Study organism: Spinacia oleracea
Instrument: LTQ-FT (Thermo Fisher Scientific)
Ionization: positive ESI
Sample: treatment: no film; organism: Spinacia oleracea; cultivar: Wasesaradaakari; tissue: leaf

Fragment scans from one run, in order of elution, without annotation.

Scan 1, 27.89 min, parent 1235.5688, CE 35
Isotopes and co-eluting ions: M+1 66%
926.935  100

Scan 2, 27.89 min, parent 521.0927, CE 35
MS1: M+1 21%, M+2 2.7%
345.040  100

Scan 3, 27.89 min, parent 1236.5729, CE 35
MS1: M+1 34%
1156.285  100

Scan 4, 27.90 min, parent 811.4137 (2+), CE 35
1222.486  9
1221.557  9
1165.482  12
1164.427  19
1066.406  5
1065.446  10
994.376  6
793.606  7
788.813  4
788.016  15
737.412  19
736.505  100
727.728  6
723.013  13
722.314  10
680.858  14
680.026  64
666.014  25

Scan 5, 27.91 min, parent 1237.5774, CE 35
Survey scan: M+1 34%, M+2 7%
1194.571  100
1193.175  16
975.234  35
849.596  14
744.307  24
678.606  10

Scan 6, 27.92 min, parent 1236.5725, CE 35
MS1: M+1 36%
1182.618  100

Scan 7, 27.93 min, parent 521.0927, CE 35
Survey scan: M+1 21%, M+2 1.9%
345.107  100

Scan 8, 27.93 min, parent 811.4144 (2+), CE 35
1222.528  13
1221.510  11
1165.441  23
1164.411  25
1066.476  10
1065.472  13
793.519  12
792.680  6
788.112  21
737.033  100
736.251  51
727.568  8
723.102  21
722.380  12
680.958  16
680.072  97
666.929  8
666.200  29

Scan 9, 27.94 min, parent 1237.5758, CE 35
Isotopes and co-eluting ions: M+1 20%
818.337  63
736.590  100

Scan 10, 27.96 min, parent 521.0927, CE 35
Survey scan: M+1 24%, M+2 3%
345.084  100

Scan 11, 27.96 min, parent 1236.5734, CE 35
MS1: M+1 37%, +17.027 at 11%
1127.343  100
645.815  26

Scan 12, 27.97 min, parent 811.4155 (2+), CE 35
1222.490  9
1221.545  11
1166.549  5
1165.493  17
1164.514  18
1066.391  7
1065.392  9
994.295  4
793.477  7
788.108  15
737.436  19
736.581  100
728.070  6
722.595  17
680.510  43
679.759  39
666.539  15
665.801  13

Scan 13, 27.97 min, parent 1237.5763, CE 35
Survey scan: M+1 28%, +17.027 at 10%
1205.123  100

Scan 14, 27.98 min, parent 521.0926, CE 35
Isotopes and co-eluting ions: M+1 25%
345.037  100

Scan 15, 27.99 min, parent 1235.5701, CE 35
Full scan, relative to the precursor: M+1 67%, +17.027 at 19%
815.240  100

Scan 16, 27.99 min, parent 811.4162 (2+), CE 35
1222.490  8
1221.467  9
1165.492  14
1164.442  19
1066.475  5
1065.454  8
994.476  4
793.079  6
788.500  10
787.822  10
737.437  15
736.544  100
727.766  6
722.609  17
680.964  11
680.029  66
666.595  14
665.833  12

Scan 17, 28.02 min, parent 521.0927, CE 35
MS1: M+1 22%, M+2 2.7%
345.074  100

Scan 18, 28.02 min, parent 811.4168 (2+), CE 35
1222.537  10
1221.449  9
1166.505  6
1165.515  15
1164.509  18
1066.383  6
1065.442  9
793.908  5
793.154  6
788.246  21
737.331  20
736.581  100
727.708  8
722.786  16
680.923  13
680.080  74
666.951  7
666.077  19

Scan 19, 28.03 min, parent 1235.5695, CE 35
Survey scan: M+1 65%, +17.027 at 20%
1190.961  100
1101.221  99
810.189  31
645.066  88

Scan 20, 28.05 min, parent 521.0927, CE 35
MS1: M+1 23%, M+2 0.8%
345.034  100

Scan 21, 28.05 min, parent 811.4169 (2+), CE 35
1222.493  15
1221.485  21
1165.427  24
1164.454  36
1066.420  9
1065.408  16
994.390  8
793.073  13
788.088  29
736.984  100
736.294  90
727.681  7
722.593  29
680.516  70
679.775  62
666.986  11
666.071  38
308.242  7

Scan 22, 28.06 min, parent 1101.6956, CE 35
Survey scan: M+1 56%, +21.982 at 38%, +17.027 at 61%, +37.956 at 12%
1083.495  32
1073.447  5
1043.303  16
1003.341  4
970.524  5
925.369  3
892.340  8
891.309  5
873.379  3
745.313  3
665.294  100
647.243  27
607.163  12
598.302  3
504.245  6
486.270  11
485.287  20
339.193  9

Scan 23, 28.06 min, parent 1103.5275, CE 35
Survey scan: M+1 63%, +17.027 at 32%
1085.624  11
1084.542  31
1044.403  25
971.262  5
893.284  8
892.465  6
667.226  12
666.269  100
665.256  68
648.208  28
647.193  19
608.307  11
607.257  5
504.246  5
487.239  13
486.249  18
485.365  17
339.150  8

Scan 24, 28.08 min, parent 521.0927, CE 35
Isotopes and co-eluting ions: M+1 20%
345.074  100

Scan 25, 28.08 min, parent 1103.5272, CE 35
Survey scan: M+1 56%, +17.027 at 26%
1085.572  16
1084.523  37
1045.608  9
1044.464  19
893.405  9
892.599  17
667.327  27
666.222  100
665.208  76
648.306  33
647.306  30
608.232  13
607.352  17
487.209  9
486.220  27
485.216  20
340.224  9
339.083  8

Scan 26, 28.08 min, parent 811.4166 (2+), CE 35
1222.488  10
1221.521  17
1166.544  7
1165.451  23
1164.445  27
1066.446  8
1065.390  14
994.408  8
793.523  15
788.103  29
736.965  87
736.324  95
727.542  8
723.070  15
722.359  15
680.905  20
680.027  100
666.058  37

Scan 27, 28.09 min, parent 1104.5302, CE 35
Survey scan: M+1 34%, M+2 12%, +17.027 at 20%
1086.632  15
1085.483  50
1045.422  27
893.625  16
668.427  9
667.292  100
666.238  87
665.387  34
649.308  15
648.405  32
647.576  15
608.406  11
487.325  33
486.325  28
485.349  19
392.359  8
391.206  8
340.260  9

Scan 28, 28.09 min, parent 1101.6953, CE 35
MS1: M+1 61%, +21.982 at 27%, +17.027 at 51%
1083.483  27
1043.260  11
988.518  5
970.425  5
892.525  3
891.458  7
859.411  3
833.502  4
665.245  100
647.281  31
632.237  5
607.221  12
514.322  2
504.215  5
486.244  10
485.249  22
391.288  3
339.320  5

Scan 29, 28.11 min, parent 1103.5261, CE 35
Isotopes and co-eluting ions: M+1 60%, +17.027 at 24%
1085.648  11
1084.566  26
1045.495  6
1044.413  15
893.329  8
892.521  7
667.290  19
666.222  100
665.194  52
649.235  8
648.308  25
647.337  22
608.146  8
504.259  6
487.294  11
486.224  22
485.362  18
339.014  7

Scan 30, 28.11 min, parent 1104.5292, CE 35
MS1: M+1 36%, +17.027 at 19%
1086.349  18
1085.479  44
1046.476  16
1045.458  33
972.829  11
894.233  11
668.321  15
667.284  65
666.285  100
665.312  36
649.313  32
648.299  23
633.969  10
608.596  14
607.724  12
505.217  10
487.335  26
486.360  19
